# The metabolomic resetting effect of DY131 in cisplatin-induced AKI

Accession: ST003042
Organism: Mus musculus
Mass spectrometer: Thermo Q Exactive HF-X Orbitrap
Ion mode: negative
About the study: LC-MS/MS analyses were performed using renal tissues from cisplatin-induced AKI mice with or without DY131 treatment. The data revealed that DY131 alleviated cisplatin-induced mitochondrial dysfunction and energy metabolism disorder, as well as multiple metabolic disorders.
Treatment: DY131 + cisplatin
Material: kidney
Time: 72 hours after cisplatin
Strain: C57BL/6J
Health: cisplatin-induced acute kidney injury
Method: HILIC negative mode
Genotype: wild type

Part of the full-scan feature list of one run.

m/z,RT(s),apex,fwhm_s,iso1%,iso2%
228.871,24,3.2e6,4,-,-
226.874,24,3.0e6,4,-,-
283.067,24,1.7e6,4,-,-
207.993,24,4.5e5,4,-,-
187.006,25,1.5e8,4,8,4
172.990,25,1.1e8,4,6,4
293.178,25,5.3e6,4,13,-
93.033,25,4.9e6,3,-,-
107.049,25,4.4e6,4,-,-
360.066,25,3.7e6,4,14,-
377.069,25,4.7e5,4,-,-
465.302,26,1.5e8,4,30,2
265.148,26,5.3e6,4,15,-
463.289,26,3.5e6,4,-,-
307.158,26,8.8e5,3,-,-
309.173,26,4.1e5,7,-,-
96.959,26,3.3e5,19,-,-
325.183,28,1.2e7,4,19,-
339.199,28,8.1e6,4,22,-
233.012,28,1.6e6,4,-,-
79.956,28,9.0e5,7,-,-
381.028,28,7.3e5,3,-,-
212.001,29,1.8e8,4,9,5
311.168,29,9.4e6,4,-,-
297.152,29,3.3e6,4,21,-
362.080,29,3.2e6,4,-,-
249.007,29,5.9e5,3,-,-
80.964,29,2.6e5,7,-,-
251.095,30,5.8e6,3,-,-
217.016,30,1.9e6,3,-,-
203.001,30,6.4e5,9,-,-
165.040,31,9.4e6,4,-,-
223.028,31,7.1e6,4,-,-
149.008,31,1.7e6,3,-,-
795.628,31,1.1e6,4,55,-
116.906,32,6.0e7,4,-,-
118.903,32,5.5e7,4,-,-
120.900,32,2.0e7,4,-,-
160.896,32,2.5e6,4,-,-
162.893,32,2.5e6,4,-,-
574.450,32,1.3e6,3,-,-
723.519,32,1.1e6,4,44,-
699.518,32,9.5e5,4,50,-
675.521,32,8.1e5,4,-,-
725.535,32,8.1e5,4,45,24
677.533,32,6.6e5,4,-,-
114.935,32,5.9e5,8,-,-
279.995,32,4.6e5,5,-,-
747.520,32,2.8e5,4,-,-
300.987,33,5.2e5,5,-,-
701.533,33,3.6e5,4,-,-
181.991,33,3.1e5,4,-,-
112.987,34,1.1e6,49,-,-
82.953,34,2.6e5,4,-,-
432.277,35,2.9e7,5,24,-
406.263,35,1.7e7,3,22,-
430.263,35,2.2e6,5,-,-
220.917,35,1.2e6,4,-,-
865.501,36,1.1e8,4,55,19
434.235,36,2.7e7,3,27,-
110.975,36,2.0e7,3,-,-
410.236,36,5.5e6,3,-,-
227.996,36,1.5e6,4,-,-
817.503,37,3.8e7,4,55,-
819.516,37,2.4e7,3,46,19
386.237,37,1.4e7,4,-,-
388.251,37,1.3e7,4,-,-
841.500,37,7.9e6,4,54,30
358.205,37,7.6e6,3,-,-
360.221,37,6.4e6,4,-,-
408.221,37,4.8e6,4,-,-
839.485,37,4.1e6,4,-,-
362.236,37,3.9e6,4,-,-
795.514,37,3.2e6,3,47,-
356.190,37,2.3e6,3,-,-
384.220,37,1.7e6,3,-,-
224.930,37,1.1e6,5,-,-
279.233,38,1.6e8,4,20,-
281.248,38,1.4e8,4,21,-
255.232,38,1.3e8,4,17,2
327.232,38,9.3e7,4,24,-
303.232,38,5.8e7,4,21,-
747.516,38,3.7e7,3,45,12
283.264,38,3.5e7,4,19,-
253.217,38,2.4e7,4,18,-
769.500,38,1.4e7,4,46,-
771.516,38,1.2e7,4,47,-
773.532,38,1.2e7,3,44,23
301.217,38,1.1e7,4,24,-
329.248,38,1.1e7,6,-,-
745.500,38,7.1e6,3,45,-
309.280,38,6.5e6,3,-,-
227.201,38,6.4e6,3,16,-
793.500,38,6.1e6,4,46,-
307.264,38,6.1e6,6,-,-
251.201,38,6.1e6,3,-,-
305.248,38,5.9e6,5,-,-
277.216,38,4.6e6,3,-,-
331.263,38,4.2e6,4,-,-
249.007,38,3.4e6,5,-,-
